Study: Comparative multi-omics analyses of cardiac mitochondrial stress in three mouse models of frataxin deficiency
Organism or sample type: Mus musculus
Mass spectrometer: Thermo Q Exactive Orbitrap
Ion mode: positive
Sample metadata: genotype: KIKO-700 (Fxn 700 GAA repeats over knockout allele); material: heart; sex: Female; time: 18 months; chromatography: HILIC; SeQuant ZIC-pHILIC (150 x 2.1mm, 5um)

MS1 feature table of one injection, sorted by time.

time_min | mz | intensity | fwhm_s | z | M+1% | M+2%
5.13 | 144.138 | 4.6e4 | 28 | - | - | -
5.13 | 248.128 | 4.6e4 | 14 | - | - | -
5.15 | 220.137 | 1.2e5 | 20 | - | - | -
5.15 | 216.139 | 6.4e4 | 16 | - | - | -
5.15 | 188.107 | 3.2e4 | 16 | - | - | -
5.15 | 170.118 | 3.1e4 | 66 | - | - | -
5.15 | 294.101 | 2.8e4 | 6 | - | - | -
5.15 | 133.105 | 2.8e4 | 134 | - | - | -
5.15 | 172.116 | 2.7e4 | 15 | - | - | -
5.17 | 85.028 | 1.0e5 | 5 | - | - | -
5.17 | 122.547 | 7.7e4 | 16 | - | - | -
5.17 | 84.057 | 7.4e4 | 37 | - | - | -
5.17 | 123.092 | 7.1e4 | 15 | - | - | -
5.17 | 74.071 | 6.1e4 | 9 | - | - | -
5.17 | 232.174 | 5.7e4 | 9 | - | - | -
5.17 | 71.049 | 5.5e4 | 9 | - | - | -
5.17 | 150.078 | 5.0e4 | 39 | - | - | -
5.17 | 305.215 | 4.7e4 | 18 | - | - | -
5.17 | 73.027 | 4.2e4 | 23 | - | - | -
5.17 | 200.144 | 4.0e4 | 9 | - | - | -
5.17 | 192.944 | 3.8e4 | 15 | - | - | -
5.17 | 140.071 | 3.0e4 | 16 | - | - | -
5.17 | 133.076 | 2.7e4 | 10 | - | - | -
5.19 | 332.095 | 1.5e5 | 13 | - | - | -
5.19 | 136.056 | 6.3e4 | 6 | - | - | -
5.19 | 226.048 | 3.9e4 | 17 | - | - | -
5.19 | 165.926 | 3.5e4 | 10 | - | - | -
5.21 | 232.145 | 2.6e5 | 21 | - | - | -
5.21 | 232.139 | 1.6e5 | 15 | - | - | -
5.21 | 119.035 | 9.0e4 | 5 | - | - | -
5.21 | 232.177 | 6.4e4 | 11 | - | - | -
5.21 | 353.069 | 5.0e4 | 10 | - | - | -
5.21 | 128.082 | 4.5e4 | 13 | - | - | -
5.23 | 394.095 | 8.7e4 | 7 | - | - | -
5.23 | 429.081 | 4.6e4 | 7 | - | - | -
5.25 | 233.152 | 2.5e5 | 20 | - | - | -
5.25 | 144.102 | 9.9e4 | 22 | - | - | -
5.25 | 326.207 | 4.8e4 | 12 | - | - | -
5.25 | 162.112 | 4.6e4 | 6 | - | - | -
5.27 | 80.948 | 7.2e4 | 12 | - | - | -
5.27 | 373.079 | 6.4e4 | 26 | - | - | -
5.27 | 268.006 | 6.3e4 | 6 | - | - | -
5.27 | 637.145 | 6.0e4 | 7 | - | - | -
5.29 | 410.073 | 2.8e5 | 23 | - | - | -
5.29 | 268.157 | 1.1e5 | 19 | - | - | -
5.29 | 208.118 | 1.1e5 | 11 | - | - | -
5.29 | 136.055 | 8.3e4 | 6 | - | - | -
5.29 | 89.071 | 6.1e4 | 6 | - | - | -
5.29 | 133.049 | 3.1e4 | 17 | - | - | -
5.31 | 136.055 | 1.1e5 | 18 | - | - | -
5.31 | 758.222 | 7.6e4 | 12 | - | - | -
5.31 | 367.076 | 6.6e4 | 27 | - | - | -
5.33 | 268.080 | 3.7e5 | 19 | - | - | -
5.33 | 557.168 | 3.2e5 | 16 | 1 | 40 | -
5.33 | 609.125 | 2.7e5 | 19 | 1 | 31 | -
5.33 | 636.143 | 2.6e5 | 17 | - | - | -
5.33 | 190.108 | 9.3e4 | 17 | - | - | -
5.33 | 391.121 | 7.0e4 | 16 | - | - | -
5.33 | 145.134 | 6.5e4 | 5 | - | - | -
5.33 | 374.073 | 2.7e4 | 13 | - | - | -
5.35 | 309.131 | 1.6e5 | 13 | - | - | -
5.35 | 73.028 | 1.2e5 | 17 | - | - | -
5.35 | 178.072 | 1.1e5 | 18 | - | - | -
5.35 | 194.085 | 8.1e4 | 14 | - | - | -
5.35 | 109.076 | 6.1e4 | 6 | - | - | -
5.35 | 116.143 | 5.9e4 | 63 | - | - | -
5.35 | 170.970 | 5.7e4 | 10 | - | - | -
5.37 | 164.092 | 3.1e5 | 17 | - | - | -
5.37 | 119.035 | 2.4e5 | 11 | - | - | -
5.37 | 275.103 | 7.6e4 | 13 | - | - | -
5.37 | 147.055 | 6.5e4 | 43 | - | - | -
5.37 | 182.191 | 6.5e4 | 13 | - | - | -
5.37 | 236.072 | 6.0e4 | 17 | - | - | -
5.37 | 369.046 | 3.5e4 | 24 | - | - | -
5.37 | 216.068 | 2.9e4 | 20 | - | - | -
5.39 | 177.088 | 3.5e5 | 23 | 1 | 7 | -
5.39 | 573.148 | 2.2e5 | 16 | 1 | 29 | -
5.39 | 331.112 | 1.1e5 | 14 | - | - | -
5.39 | 714.443 | 7.5e4 | 12 | - | - | -
5.39 | 172.116 | 3.3e4 | 13 | - | - | -
5.41 | 279.155 | 3.4e5 | 16 | - | - | -
5.41 | 617.191 | 2.1e5 | 16 | 1 | 41 | -
5.41 | 611.122 | 8.8e4 | 20 | - | - | -
5.41 | 97.076 | 6.6e4 | 92 | - | - | -
5.41 | 172.112 | 6.6e4 | 24 | - | - | -
5.41 | 579.153 | 6.4e4 | 6 | - | - | -
5.41 | 71.012 | 5.1e4 | 17 | - | - | -
5.43 | 160.062 | 2.5e5 | 28 | - | - | -
5.43 | 134.118 | 1.2e5 | 13 | - | - | -
5.43 | 158.165 | 1.0e5 | 20 | - | - | -
5.43 | 269.173 | 8.1e4 | 19 | - | - | -
5.43 | 178.107 | 5.1e4 | 8 | - | - | -
5.45 | 366.072 | 2.4e5 | 27 | - | - | -
5.45 | 136.067 | 1.6e5 | 22 | - | - | -
5.45 | 235.081 | 1.0e5 | 17 | - | - | -
5.45 | 388.054 | 7.7e4 | 18 | - | - | -
5.45 | 158.081 | 6.0e4 | 48 | - | - | -
5.45 | 655.138 | 5.5e4 | 12 | - | - | -
5.45 | 330.066 | 5.3e4 | 22 | - | - | -
5.45 | 759.221 | 5.1e4 | 19 | - | - | -
